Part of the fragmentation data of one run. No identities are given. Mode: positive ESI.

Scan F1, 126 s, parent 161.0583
125.985:999
143.997:524
84.958:419
139.053:337
95.028:314
148.054:308
102.972:190
138.983:181
97.963:170
148.161:116
105.890:51

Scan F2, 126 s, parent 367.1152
321.121:999
277.099:239
295.107:120
87.041:104
322.086:101
332.980:98
322.127:97
251.079:91
189.038:85
233.061:79
321.167:79
234.069:67
325.119:66
303.113:62
279.105:61
345.191:58
300.913:49
86.913:46

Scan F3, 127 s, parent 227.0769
211.071:999
154.048:957
165.055:905
189.058:862
126.045:837
167.048:820
166.056:794
184.964:743
171.062:683
128.115:666
202.036:649
165.003:640
179.004:623
147.045:333
165.898:154
183.894:154

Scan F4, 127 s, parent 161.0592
148.057:999
84.963:664
144.000:599
140.051:568
126.045:492
97.966:477
146.025:456
125.985:441
84.951:411
125.999:411

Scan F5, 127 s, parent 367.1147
321.123:999
322.129:113
189.045:82
277.096:72
233.068:64
303.110:52
251.077:43

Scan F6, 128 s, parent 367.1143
321.120:999
277.098:237
322.120:130
207.052:105
233.073:93
189.043:65
251.083:53
208.071:46
321.189:45

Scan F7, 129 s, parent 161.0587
143.998:999
139.047:713
114.090:372
131.973:329
125.964:261
84.963:222
99.948:218

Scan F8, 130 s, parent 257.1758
237.937:999
88.950:573
237.220:392
86.108:362
211.099:323
203.920:274

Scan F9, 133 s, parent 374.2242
357.209:999
358.218:193
107.068:80
371.930:66
372.232:66
189.114:65
331.202:57
133.084:56
309.904:55
313.199:55
314.204:55
270.017:53
329.881:52
296.975:50
359.230:50
235.086:48
359.203:47
195.123:45

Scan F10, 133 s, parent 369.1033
279.963:999
341.034:989
258.112:978
270.089:978
240.029:936
350.894:874
341.249:801
209.077:749
311.851:687
323.056:655
307.163:645
329.377:593
254.195:500
339.863:302
243.738:198
295.780:187
310.099:187

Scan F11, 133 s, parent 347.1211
185.081:999
153.054:121
186.087:110
125.059:103
185.146:82
276.898:79
181.063:72
316.927:67
103.040:65
314.039:61
233.891:59
227.079:52
301.144:51
215.100:50
239.024:49
311.289:47
199.137:47
242.943:43

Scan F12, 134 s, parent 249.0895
180.053:999
164.923:954
145.019:941
131.035:858
215.085:845
182.071:787
127.030:698
160.054:685
189.050:679
139.051:673
205.093:647
212.068:640
234.088:621
240.096:583
226.923:576
231.210:576
207.063:544
181.048:538

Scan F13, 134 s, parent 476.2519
427.219:999
273.128:312
259.118:300
428.219:296
171.064:240
303.145:228
133.084:200
195.121:169
229.108:168
151.100:160
215.089:154
185.081:148
249.096:131
459.247:128
227.097:115
89.057:104
153.053:100
113.060:88

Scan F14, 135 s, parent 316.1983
102.088:999
300.180:718
223.060:691
251.914:664
136.074:643
194.055:643
281.097:616
278.913:609
185.888:602
166.057:575
183.098:561
182.059:554
197.080:520
263.086:506
296.911:506
105.038:465
233.037:424
133.042:410

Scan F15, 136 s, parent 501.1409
483.193:999
334.198:826
451.172:760
207.049:727
498.495:686
412.831:628
485.039:620
499.197:611
275.068:595
433.901:578
451.463:562
372.821:553
124.038:520
263.071:520
184.112:512
345.102:504
484.191:504
273.902:496

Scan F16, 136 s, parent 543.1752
497.189:999
498.197:192
347.097:113
499.198:98
453.163:88
435.152:84
391.128:64
451.496:60
365.118:60
229.039:59
349.062:58
215.022:57
400.369:57
409.155:52
497.338:52
499.484:50
301.144:48
409.137:45

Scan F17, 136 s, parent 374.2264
357.217:999
364.899:282
222.886:200
335.048:196
101.048:185
355.003:185
356.903:166
169.062:164
163.074:158
232.972:154
374.228:143
189.112:130
313.198:130
207.121:122
298.925:107
357.859:97
317.127:88
358.137:40

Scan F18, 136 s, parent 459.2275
259.117:999
303.143:607
215.091:555
427.220:267
153.054:265
171.064:221
260.122:189
195.121:142
133.084:125
229.106:120
141.054:116
151.093:103
428.226:97
304.147:93
109.031:89
125.061:76
216.091:72
321.155:66

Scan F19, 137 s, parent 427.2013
215.090:999
259.120:730
303.144:666
195.124:291
277.126:273
304.153:264
151.094:251
97.029:244
89.061:235
425.410:233
171.063:231
261.127:220
111.039:200
329.895:193
169.083:189
197.078:186
385.856:175
347.105:166

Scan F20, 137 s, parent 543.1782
497.190:999
498.194:232
347.105:129
543.185:106
365.112:101
499.210:77
271.070:70
229.036:61
182.018:60
409.134:59
303.069:58
421.340:56
349.110:55
495.176:55
427.127:54
522.964:54
498.265:54
311.879:53

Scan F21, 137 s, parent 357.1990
133.088:999
311.196:637
195.123:594
304.901:545
183.101:502
323.176:478
145.086:463
259.070:463
337.371:463
338.158:459
207.112:439
315.911:435
156.025:391
272.934:386
308.867:386
175.095:372
183.147:372
277.088:367

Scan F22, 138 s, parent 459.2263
259.117:999
303.144:692
215.091:350
151.095:283
153.057:244
195.118:206
171.065:172
321.155:155
427.215:149
133.086:133
260.119:118
175.097:115
241.108:112
185.078:96
304.142:92
141.052:91
216.091:91
177.123:85

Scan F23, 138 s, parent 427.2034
259.115:999
133.084:553
303.139:459
153.047:345
193.109:306
347.188:298
329.162:293
103.037:291
151.095:272
81.034:257
409.199:257
391.202:246
304.142:239
88.046:231
340.997:221
404.864:213
198.114:208
380.226:208

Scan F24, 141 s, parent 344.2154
327.201:999
328.203:266
133.084:109
177.113:79
89.061:40

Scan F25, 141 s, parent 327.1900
133.084:999
177.113:583
89.057:430
183.110:342
221.138:255
131.073:207
227.085:205
283.175:198
306.103:161
177.138:150
217.885:132
239.147:120
266.960:98
325.224:64
251.013:61
296.930:61

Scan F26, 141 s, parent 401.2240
133.082:999
189.114:546
313.177:542
163.093:523
151.095:448
101.057:445
221.139:429
195.121:425
89.060:413
251.149:413
152.098:402
253.054:378
358.900:374
239.146:335
145.083:324
233.131:312
338.866:308
207.123:304

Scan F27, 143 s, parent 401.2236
133.085:999
177.110:734
189.113:699
290.085:440
295.171:424
355.868:391
145.089:369
239.145:365
251.148:362
376.032:343
277.084:333
89.054:323
151.094:323
215.133:314
373.120:281
195.121:272
303.141:252
347.089:236

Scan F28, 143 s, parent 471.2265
259.117:999
153.053:699
215.090:592
217.108:321
197.083:300
471.233:285
303.153:252
133.096:248
321.154:244
185.078:240
141.054:237
208.044:237
387.878:193
273.136:173
260.116:171
402.079:167
347.183:148
426.276:148

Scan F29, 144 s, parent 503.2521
303.143:999
259.118:955
153.053:468
215.090:431
471.243:401
347.170:287
195.120:228
171.065:217
133.084:192
260.123:162
241.108:141
472.249:140
304.148:139
185.079:131
197.079:130
273.137:127
229.106:106
239.151:94

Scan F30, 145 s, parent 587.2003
541.218:999
542.226:219
435.155:112
207.053:100
543.220:81
497.185:77
347.096:50
365.107:43

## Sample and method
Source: Homo sapiens
Instrument: maXis
Method: C18 reverse phase, ESI positive, maXis
Extract: ethanol-water 1:1
Material: facial skin swab
Clinical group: healthy
Project: Shiseido skin samples
